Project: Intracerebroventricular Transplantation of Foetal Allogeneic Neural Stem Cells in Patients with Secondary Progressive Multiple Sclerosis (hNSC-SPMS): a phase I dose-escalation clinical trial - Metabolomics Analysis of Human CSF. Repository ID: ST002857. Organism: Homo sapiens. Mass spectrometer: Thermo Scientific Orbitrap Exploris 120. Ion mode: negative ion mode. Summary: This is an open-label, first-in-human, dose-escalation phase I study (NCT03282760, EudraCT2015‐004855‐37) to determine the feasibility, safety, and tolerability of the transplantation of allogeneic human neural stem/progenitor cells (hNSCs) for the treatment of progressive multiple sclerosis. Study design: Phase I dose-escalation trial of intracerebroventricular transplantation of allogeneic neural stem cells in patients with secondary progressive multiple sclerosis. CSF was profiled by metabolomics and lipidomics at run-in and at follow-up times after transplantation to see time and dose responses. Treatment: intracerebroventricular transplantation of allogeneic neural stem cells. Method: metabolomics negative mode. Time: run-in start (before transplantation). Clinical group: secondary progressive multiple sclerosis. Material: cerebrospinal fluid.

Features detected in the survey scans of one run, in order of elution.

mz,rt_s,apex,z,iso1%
259.1192,134,8.2e5,-,-
435.0820,134,8.1e5,-,-
114.9341,134,6.4e5,-,-
83.0502,134,5.8e5,-,-
428.8737,134,5.6e5,-,-
301.0299,134,4.1e5,-,-
465.3074,134,3.7e5,-,-
501.4163,134,2.9e5,-,-
269.2122,134,2.5e5,-,-
342.1777,134,2.3e5,-,-
381.2411,134,1.5e5,-,-
226.0072,134,1.5e5,-,-
119.0350,134,1.4e5,-,-
302.0270,134,1.4e5,-,-
389.0767,135,1.2e6,-,-
226.9869,135,1.1e6,-,-
183.1390,135,6.7e5,-,-
306.1968,135,6.4e5,1,28
392.3094,135,6.4e5,-,-
366.2685,135,6.3e5,-,-
225.1496,135,4.1e5,-,-
665.4487,135,3.4e5,-,-
593.3730,135,2.7e5,-,-
368.2655,135,2.2e5,-,-
823.1150,135,1.7e5,1,59
161.9136,135,1.7e5,-,-
701.5943,135,1.5e5,-,-
404.2919,135,1.4e5,-,-
645.1301,135,1.4e5,-,-
857.0929,135,1.4e5,-,-
653.3584,135,1.1e5,-,-
512.3618,135,1.1e5,-,-
797.1262,135,1.0e5,-,-
243.1966,135,5.9e5,-,-
577.0496,135,2.2e5,-,-
806.1043,135,1.5e5,-,-
509.0100,135,1.2e5,-,-
448.0633,135,4.7e5,-,-
449.0605,135,4.0e5,-,-
451.0229,135,3.2e5,-,-
173.0252,135,1.5e6,-,-
112.9856,135,1.2e6,-,-
301.0411,135,1.1e6,-,-
317.0549,135,9.0e5,-,-
379.2160,135,8.3e5,-,-
302.9850,135,4.9e5,-,-
155.8742,135,2.4e5,-,-
485.0200,136,1.2e6,-,-
929.1324,136,5.6e5,1,63
768.5312,136,2.2e5,-,-
511.0802,136,2.1e5,-,-
503.0482,136,1.1e6,1,40
253.1421,136,1.1e6,-,-
579.4117,136,8.2e5,-,-
444.2451,136,4.7e5,-,-
528.0703,136,4.3e5,-,-
804.1066,136,4.1e5,-,-
465.0743,136,2.3e5,-,-
536.3808,136,2.3e5,-,-
367.1612,137,1.9e5,-,-
462.1162,137,1.7e5,-,-
507.0123,137,1.4e6,-,-
453.0903,137,1.3e6,-,-
471.0796,137,1.1e6,1,45
493.1238,137,5.3e5,-,-
531.1008,137,4.5e5,-,-
525.0414,137,2.7e5,-,-
312.1722,137,2.3e5,-,-
744.1397,137,8.4e5,-,-
743.1393,137,7.4e5,-,-
509.0099,137,7.0e5,-,-
745.1379,137,7.0e5,-,-
479.1082,137,6.0e5,-,-
503.0687,137,4.5e5,-,-
581.0495,137,3.4e5,-,-
587.2206,137,2.1e5,-,-
277.0334,137,1.6e5,-,-
955.1207,137,1.2e5,-,-
575.0703,137,2.8e5,-,-
293.1793,137,1.4e5,-,-
282.9950,138,6.0e5,-,-
523.0621,138,5.9e5,-,-
595.1021,138,5.8e5,-,-
505.0516,138,4.0e5,1,37
311.0628,138,3.8e5,-,-
596.1023,138,3.7e5,-,-
227.0219,138,2.9e5,-,-
445.0847,138,1.3e6,1,31
463.0953,138,9.6e5,1,30
357.0139,138,8.8e5,-,-
356.0842,138,7.5e5,-,-
301.0060,138,6.7e5,-,-
242.0385,138,5.6e5,-,-
619.2832,138,5.4e5,-,-
167.0201,138,4.2e5,-,-
89.0421,138,2.5e5,-,-
74.9908,138,2.1e5,-,-
525.0600,138,1.7e5,-,-
387.0973,138,1.3e6,-,-
134.8661,138,1.1e6,-,-
526.0909,138,4.9e5,-,-
125.9003,138,4.8e5,-,-
376.0742,138,3.9e5,-,-
367.1252,138,3.7e5,-,-
417.3222,138,2.5e5,-,-
399.2753,138,2.2e5,-,-
383.1747,138,2.0e5,-,-
745.1185,138,2.0e5,-,-
512.0388,138,1.9e5,-,-
253.2172,138,1.9e5,-,-
136.8632,138,9.3e5,-,-
367.2137,138,8.6e5,1,24
127.8973,138,2.0e5,-,-
520.3934,138,1.8e5,-,-
118.0159,138,1.3e5,-,-
115.0401,138,1.3e5,-,-
66.0098,138,1.2e5,-,-
778.5603,138,1.1e5,-,-
71.0139,138,1.0e5,-,-
709.0930,138,1.0e5,-,-
163.0401,138,9.6e4,-,-
600.0603,139,1.3e6,-,-
729.1417,139,1.1e6,1,54
271.2279,139,7.1e5,-,-
593.1223,139,7.0e5,1,49
662.0559,139,5.6e5,1,41
617.1019,139,2.2e5,-,-
946.1830,139,2.2e5,-,-
902.5217,139,1.6e5,-,-
446.2417,139,1.4e5,-,-
217.8539,139,1.2e5,-,-
201.9573,139,1.1e5,-,-
582.1044,139,7.6e4,-,-
123.9021,139,1.1e6,-,-
463.0590,139,1.0e6,1,23
366.2227,139,9.3e5,-,-
595.1195,139,8.5e5,1,44
421.0475,139,4.1e5,-,-
413.0154,139,4.1e5,-,-
269.2122,139,3.7e5,-,-
715.1261,139,3.3e5,1,55
368.2655,139,3.2e5,-,-
342.1777,139,2.6e5,-,-
391.0196,139,2.5e5,-,-
669.1750,139,1.8e5,1,63
732.1166,139,1.6e5,-,-
655.0685,139,1.6e5,-,-
953.1223,139,1.0e5,-,-
705.0971,139,5.1e5,1,67
669.1206,139,4.9e5,1,67
377.0389,139,2.8e5,-,-
197.1547,139,2.1e5,-,-
215.0328,139,1.0e5,-,-
507.1215,139,9.0e4,-,-
393.1591,139,7.5e4,-,-
944.1846,139,3.0e5,-,-
275.0364,139,2.8e5,-,-
535.4128,139,1.2e5,-,-
445.0848,140,7.4e5,-,-
463.0953,140,6.7e5,-,-
526.0910,140,3.8e5,1,49
945.1829,140,3.4e5,-,-
450.2969,140,9.2e4,-,-
185.1547,140,1.4e6,-,-
943.1842,140,2.8e5,-,-
333.1381,140,2.5e5,-,-
167.8367,140,1.3e5,-,-
947.1812,140,1.3e5,-,-
253.0754,140,1.2e5,-,-
169.8338,140,1.1e5,-,-
160.9369,140,8.4e4,-,-
174.8871,140,8.3e4,-,-
903.5248,140,7.3e4,-,-
818.1590,140,6.7e4,-,-
515.4500,140,3.8e5,-,-
561.0183,140,3.1e5,-,-
525.0414,140,1.7e5,-,-
563.0151,140,1.2e5,-,-
571.1117,140,9.4e4,-,-
397.2545,140,9.3e4,-,-
379.2441,140,7.7e4,-,-
110.9758,140,7.6e4,-,-
266.1513,140,7.0e4,-,-
343.1710,141,9.2e5,-,-
418.3441,141,1.6e5,-,-
677.4488,141,1.3e5,-,-
420.1525,141,8.2e4,-,-
345.1679,141,7.0e4,-,-
509.0644,141,1.1e6,-,-
437.0592,141,3.8e5,-,-
559.2073,141,1.6e5,-,-
401.1407,141,1.3e5,-,-
366.1632,141,1.3e5,-,-
405.3043,141,1.2e5,-,-
112.9550,141,1.2e5,-,-
817.1574,141,1.1e5,-,-
897.1540,141,1.0e5,-,-
933.1288,141,9.6e4,-,-
428.0494,141,7.5e4,-,-
369.2586,141,7.2e4,-,-
